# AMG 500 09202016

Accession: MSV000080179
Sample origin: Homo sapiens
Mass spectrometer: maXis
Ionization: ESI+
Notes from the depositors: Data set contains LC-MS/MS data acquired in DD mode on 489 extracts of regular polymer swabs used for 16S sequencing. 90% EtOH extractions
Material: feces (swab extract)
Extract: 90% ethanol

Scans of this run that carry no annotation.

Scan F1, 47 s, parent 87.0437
    87.044|100

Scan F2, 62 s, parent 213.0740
    81.069|5
    85.029|4
    89.061|14
    95.086|5
    102.970|4
    107.082|5
    109.101|4
    125.081|5
    129.050|4
    133.084|17
    140.058|5
    142.004|4
    144.981|5
    151.095|7
    160.972|4
    162.003|4
    163.033|4
    167.069|5
    168.080|5
    181.061|6
    190.967|5
    194.117|8
    195.125|62
    195.178|4
    196.124|4
    197.116|8
    197.153|4
    213.073|100

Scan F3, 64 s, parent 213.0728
    84.962|4
    88.951|6
    89.058|11
    95.085|4
    96.080|5
    96.935|3
    128.041|5
    129.047|16
    133.084|11
    138.991|4
    145.042|7
    151.092|6
    155.065|4
    157.071|3
    159.032|4
    162.013|4
    163.009|4
    168.110|4
    174.985|4
    177.100|3
    179.115|5
    190.981|4
    193.963|4
    195.123|18
    196.141|4
    197.121|7
    200.061|3
    213.073|100

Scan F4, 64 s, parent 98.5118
    87.005|26
    87.047|3
    88.021|20
    96.010|100

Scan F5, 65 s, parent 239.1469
    89.059|86
    102.089|27
    102.976|34
    109.102|21
    123.034|42
    133.085|100
    134.085|32
    134.970|23
    142.974|29
    145.103|20
    149.083|22
    151.095|25
    163.071|24
    166.040|25
    176.989|25
    177.077|28
    178.115|24
    178.997|30
    181.030|42
    181.079|22
    190.082|22
    193.018|27
    195.127|71
    211.030|31
    217.014|22
    220.076|22
    221.090|50
    223.119|50

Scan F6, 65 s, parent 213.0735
    83.084|9
    84.959|10
    89.057|7
    107.045|5
    107.087|4
    120.082|5
    129.048|10
    133.084|14
    135.079|6
    140.998|6
    141.011|5
    149.130|5
    151.100|7
    152.103|8
    153.132|5
    157.002|5
    158.026|5
    162.010|6
    167.064|5
    172.135|5
    185.024|5
    189.139|8
    194.118|9
    195.036|6
    195.120|43
    205.044|5
    209.061|8
    213.073|100

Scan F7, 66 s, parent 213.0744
    81.047|4
    89.057|12
    97.064|3
    111.080|4
    127.892|3
    129.048|18
    131.930|4
    133.085|14
    135.113|3
    140.047|4
    140.983|3
    145.044|7
    146.958|3
    149.942|3
    158.997|4
    170.944|3
    172.139|3
    177.115|4
    177.163|3
    179.105|5
    181.077|4
    190.962|4
    194.118|6
    195.123|52
    195.173|3
    196.121|3
    209.025|3
    213.073|100

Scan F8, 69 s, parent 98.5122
    87.004|20
    90.946|17
    96.010|100

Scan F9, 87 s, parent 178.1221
    76.022|19
    89.057|13
    91.054|14
    95.088|16
    98.979|14
    100.027|23
    109.100|15
    112.950|19
    113.033|22
    118.936|17
    124.038|18
    129.052|17
    132.027|22
    132.994|14
    137.059|14
    143.966|12
    146.962|23
    148.973|15
    150.017|16
    151.013|12
    155.971|15
    158.960|21
    165.009|16
    166.083|19
    167.024|21
    169.030|12
    175.045|21
    178.118|100

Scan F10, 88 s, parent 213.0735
    84.959|7
    89.060|19
    95.015|5
    95.083|3
    107.063|4
    129.053|5
    133.082|6
    134.092|3
    134.820|2
    144.007|5
    145.029|3
    147.939|4
    152.100|3
    157.122|4
    166.080|4
    167.024|5
    172.174|4
    174.983|4
    176.081|4
    177.112|6
    183.148|4
    185.034|3
    186.993|4
    191.959|6
    193.078|5
    195.122|17
    205.036|2
    213.072|100

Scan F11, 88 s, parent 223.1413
    87.043|49
    89.059|65
    99.121|22
    103.073|16
    121.063|19
    131.972|43
    132.069|22
    149.019|11
    156.142|26
    159.966|53
    163.014|11
    166.083|20
    167.026|16
    170.977|15
    175.069|19
    176.059|17
    181.105|31
    189.080|36
    192.975|20
    195.127|13
    195.991|20
    202.131|25
    206.105|8
    207.092|21
    207.129|26
    211.131|100
    217.879|20
    220.132|71

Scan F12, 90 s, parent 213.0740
    86.037|3
    89.058|13
    97.026|3
    107.069|9
    113.100|3
    129.046|3
    130.049|3
    133.083|4
    137.097|3
    140.997|3
    158.025|4
    162.006|5
    164.004|4
    167.108|3
    178.113|3
    179.106|3
    180.073|3
    183.149|3
    184.937|3
    188.109|3
    194.075|4
    195.123|29
    196.103|3
    196.130|6
    198.130|3
    200.103|3
    207.140|3
    213.074|100
